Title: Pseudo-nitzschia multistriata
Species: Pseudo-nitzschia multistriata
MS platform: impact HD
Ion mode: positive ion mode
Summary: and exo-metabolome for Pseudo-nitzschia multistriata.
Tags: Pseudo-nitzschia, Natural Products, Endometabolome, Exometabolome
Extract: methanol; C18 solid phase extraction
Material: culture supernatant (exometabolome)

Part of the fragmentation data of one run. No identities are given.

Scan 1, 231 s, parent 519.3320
#mass | RelativeIntensity
517.3677 | 100
133.0511 | 12
149.0628 | 10
443.2916 | 9
89.0155 | 8
177.0824 | 6
121.0639 | 5
209.0916 | 4
177.0615 | 4
227.1772 | 3

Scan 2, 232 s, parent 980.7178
#mass | RelativeIntensity
133.0502 | 100
177.0829 | 56
89.0158 | 43
980.7175 | 38
221.1142 | 14
117.0518 | 14
285.2612 | 13
197.2000 | 12
329.2920 | 11
637.3055 | 11
131.0344 | 9
85.0557 | 8
175.0668 | 8
141.1303 | 7
241.2292 | 7
87.0000 | 7
963.6854 | 7
113.0935 | 7

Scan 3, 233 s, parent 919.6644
#mass | RelativeIntensity
133.0500 | 100
89.0160 | 74
177.0830 | 56
637.3052 | 26
581.2429 | 17
285.2596 | 16
197.2000 | 15
117.0527 | 15
221.1160 | 14
86.9993 | 13
131.0336 | 11
329.2906 | 11
161.0862 | 10
134.0534 | 9
638.3110 | 9
175.0669 | 8
85.0565 | 7
241.2311 | 7

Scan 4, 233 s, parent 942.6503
#mass | RelativeIntensity
942.6495 | 100
133.0514 | 4
177.0836 | 2
939.7126 | 1
123.0428 | 1
938.6865 | 1
134.0505 | 1
939.6202 | 1

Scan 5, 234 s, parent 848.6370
#mass | RelativeIntensity
133.0500 | 100
89.0155 | 58
177.0832 | 53
848.6364 | 31
117.0536 | 23
285.2612 | 18
831.6118 | 18
83.0414 | 17
297.2244 | 16
197.2008 | 15
373.3381 | 13
85.0564 | 12
221.1156 | 12
372.3369 | 11
495.3223 | 11
161.0904 | 10
141.1312 | 10
241.2357 | 10

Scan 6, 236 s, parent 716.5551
#mass | RelativeIntensity
133.0500 | 100
89.0156 | 78
177.0826 | 54
716.5562 | 18
285.2613 | 14
85.0558 | 13
699.5361 | 12
221.1137 | 11
117.0539 | 11
329.2882 | 10
134.0541 | 9
627.3947 | 9
317.1593 | 9
197.1984 | 9
700.5311 | 8
349.1907 | 7
99.0745 | 7
285.1307 | 7

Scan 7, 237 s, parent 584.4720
#mass | RelativeIntensity
133.0500 | 100
89.0157 | 66
177.0832 | 44
567.4476 | 13
197.1997 | 10
85.0561 | 10
285.2610 | 9
371.2178 | 8
117.0521 | 8
71.0365 | 7
221.1143 | 7
134.0546 | 5
329.2906 | 5
568.4503 | 5
127.1109 | 5
327.1858 | 5
178.0878 | 4
241.2306 | 4

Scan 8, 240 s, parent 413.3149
#mass | RelativeIntensity
413.3148 | 100
214.1558 | 12
270.2246 | 7
107.0302 | 4
89.0155 | 2
298.2589 | 2
411.2969 | 2
371.1521 | 2
151.0625 | 1
171.1087 | 1
123.0418 | 1
227.1776 | 1
271.2268 | 1
109.0617 | 1
215.1579 | 1
123.0794 | 1
226.1914 | 1
106.0450 | 1

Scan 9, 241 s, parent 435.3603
#mass | RelativeIntensity
297.2240 | 100
89.0157 | 74
133.0501 | 38
341.2539 | 27
85.0549 | 18
123.0427 | 11
239.1293 | 10
109.0609 | 10
119.0476 | 9
298.2284 | 9
177.0827 | 9
147.0810 | 9
149.0984 | 8
121.0634 | 8
123.0801 | 7
151.0635 | 7
135.0457 | 7
149.0626 | 7

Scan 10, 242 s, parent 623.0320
#mass | RelativeIntensity
623.0321 | 100
540.0032 | 75
477.9839 | 28
558.0145 | 25
393.9607 | 14
455.9806 | 14
475.9878 | 14
415.9631 | 9
541.0057 | 9
413.9681 | 9
331.9407 | 7
351.9482 | 6
457.9784 | 4
289.9265 | 4
478.9858 | 3

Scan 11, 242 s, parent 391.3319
#mass | RelativeIntensity
89.0156 | 100
133.0498 | 48
85.0560 | 37
297.2238 | 35
151.0625 | 23
195.0979 | 20
71.0375 | 17
177.0797 | 16
90.0189 | 15
148.9919 | 15
225.0214 | 15
95.0416 | 13
123.0787 | 13
322.2393 | 13
109.0604 | 12
97.0575 | 12
389.2762 | 11
389.2458 | 10

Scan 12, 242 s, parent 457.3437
#mass | RelativeIntensity
457.3432 | 100
151.0634 | 41
319.2692 | 17
89.0155 | 14
133.0504 | 13
455.3275 | 11
107.0302 | 3
320.2744 | 3
152.0670 | 2
169.1642 | 2
85.0561 | 2

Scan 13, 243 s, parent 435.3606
#mass | RelativeIntensity
283.2461 | 100
341.2542 | 66
284.2495 | 31
89.0162 | 18
297.2207 | 17
123.0794 | 10
123.0435 | 10
342.2583 | 10
85.0559 | 8
109.0615 | 8
133.0501 | 8
97.0600 | 6
239.1319 | 6
151.0783 | 6
298.2265 | 6
159.0850 | 6
121.0638 | 5
214.9606 | 5

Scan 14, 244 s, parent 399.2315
#mass | RelativeIntensity
151.0638 | 100
89.0154 | 78
133.0496 | 27
319.2701 | 15
85.0563 | 14
152.0672 | 9
124.9532 | 8
71.0378 | 7
107.0296 | 7
169.1633 | 4
397.3194 | 3
99.0738 | 3
396.3170 | 3

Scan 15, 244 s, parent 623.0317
#mass | RelativeIntensity
623.0320 | 100
540.0034 | 83
477.9836 | 31
558.0135 | 29
475.9872 | 18
393.9604 | 16
455.9800 | 15
415.9633 | 12
413.9676 | 11
541.0055 | 9
331.9393 | 9
133.0503 | 8
351.9474 | 6
89.0154 | 6
457.9763 | 6
289.9248 | 5
177.0828 | 5
478.9814 | 4

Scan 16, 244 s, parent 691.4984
#mass | RelativeIntensity
691.4985 | 100
341.2531 | 31
133.0510 | 6
342.2559 | 5
296.2755 | 4
119.0480 | 4
207.1134 | 4
689.4550 | 4
688.4955 | 4
177.0878 | 3
421.2169 | 3
137.0967 | 3
101.0188 | 3
123.0450 | 3
249.1682 | 3
175.1181 | 3
167.0792 | 3
125.0213 | 3

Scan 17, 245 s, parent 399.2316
#mass | RelativeIntensity
151.0635 | 100
89.0156 | 78
133.0508 | 30
85.0563 | 15
319.2702 | 14
124.9549 | 11
107.0307 | 7
152.0679 | 6
99.0741 | 4
71.0375 | 4

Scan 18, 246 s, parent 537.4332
#mass | RelativeIntensity
133.0504 | 100
89.0155 | 85
177.0829 | 52
341.2528 | 32
377.2028 | 19
85.0562 | 17
144.0428 | 15
525.2838 | 13
333.1759 | 11
221.1152 | 11
421.2328 | 10
102.0265 | 10
124.0443 | 10
166.0598 | 10
80.0083 | 9
71.0378 | 8
117.0535 | 8
86.9996 | 8

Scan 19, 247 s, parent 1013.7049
#mass | RelativeIntensity
1013.7052 | 100
133.0502 | 4
1009.7510 | 2
1010.7514 | 2
177.0832 | 2
89.0154 | 2
134.0532 | 1
1011.7533 | 1
117.0523 | 1

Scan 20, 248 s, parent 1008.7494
#mass | RelativeIntensity
133.0502 | 100
1008.7501 | 58
177.0832 | 55
89.0156 | 48
313.2958 | 21
117.0524 | 16
221.1147 | 14
991.7241 | 12
175.0663 | 11
357.3248 | 11
161.0864 | 8
131.0346 | 8
127.1106 | 7
265.1454 | 7
269.2645 | 7
141.1302 | 7
225.2354 | 6
86.9997 | 6

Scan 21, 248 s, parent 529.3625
#mass | RelativeIntensity
133.0508 | 100
341.2513 | 68
177.0814 | 46
527.3907 | 44
89.0156 | 41
227.1794 | 39
333.1742 | 35
526.4773 | 32
362.2945 | 30
253.0864 | 30
319.2701 | 30
270.2225 | 28
377.1991 | 24
221.1156 | 23
132.0644 | 22
149.1001 | 22
151.0648 | 21
298.2556 | 20

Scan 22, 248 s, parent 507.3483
#mass | RelativeIntensity
133.0501 | 100
326.2911 | 95
341.2533 | 50
89.0158 | 43
177.0845 | 42
327.2950 | 19
283.1562 | 17
377.2021 | 13
471.3242 | 12
111.0790 | 10
124.0406 | 10
505.3284 | 9
428.2114 | 9
421.2356 | 9
71.0375 | 8
211.1117 | 8
107.0292 | 8
289.1491 | 8

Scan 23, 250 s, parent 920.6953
#mass | RelativeIntensity
133.0503 | 100
89.0152 | 73
177.0837 | 58
920.6959 | 39
313.2959 | 22
357.3240 | 16
117.0524 | 14
221.1138 | 14
85.0570 | 13
341.2549 | 13
175.0679 | 11
269.2643 | 9
265.1435 | 9
134.0538 | 9
87.0006 | 9
99.0738 | 8
903.6712 | 8
107.0296 | 7

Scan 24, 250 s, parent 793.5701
#mass | RelativeIntensity
793.5696 | 100
133.0505 | 1
89.0156 | 1

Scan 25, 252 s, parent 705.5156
#mass | RelativeIntensity
705.5156 | 100
705.8683 | 1

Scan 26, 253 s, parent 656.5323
#mass | RelativeIntensity
133.0503 | 100
89.0155 | 73
177.0829 | 50
639.5062 | 19
85.0563 | 13
313.2948 | 12
656.5322 | 11
415.2452 | 10
221.1148 | 10
117.0527 | 9
134.0542 | 8
640.5103 | 7
225.2350 | 7
357.3246 | 6
71.0375 | 6
178.0873 | 6
269.2642 | 5
99.0744 | 5

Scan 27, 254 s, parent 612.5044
#mass | RelativeIntensity
133.0503 | 100
89.0155 | 60
177.0831 | 44
595.4789 | 11
85.0563 | 11
371.2167 | 10
71.0373 | 7
313.2952 | 7
134.0545 | 7
113.0918 | 6
225.2344 | 6
221.1143 | 5
596.4796 | 5
239.1267 | 5
117.0526 | 5
107.0297 | 5
86.9998 | 5
178.0859 | 5

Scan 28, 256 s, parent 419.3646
#mass | RelativeIntensity
341.2532 | 100
89.0156 | 17
342.2570 | 16
133.0499 | 8
85.0563 | 4
195.0964 | 3

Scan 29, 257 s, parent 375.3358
#mass | RelativeIntensity
89.0156 | 100
85.0556 | 27
151.0645 | 22
133.0504 | 21
71.0368 | 12
107.0298 | 6
109.0600 | 6
99.0760 | 4
69.0223 | 4
109.0249 | 4
123.0800 | 4
135.0794 | 3
157.0658 | 3
95.0441 | 3
83.0389 | 3
145.0675 | 3

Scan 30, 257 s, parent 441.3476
#mass | RelativeIntensity
441.3482 | 100
142.9049 | 5
242.1894 | 3
89.0161 | 2
195.0951 | 2
133.0507 | 2
341.2546 | 2
270.2263 | 1
363.2364 | 1
326.2909 | 1
151.0631 | 1
85.0565 | 1
214.1544 | 1
342.2608 | 1
199.1422 | 1
121.0633 | 1
438.2952 | 1
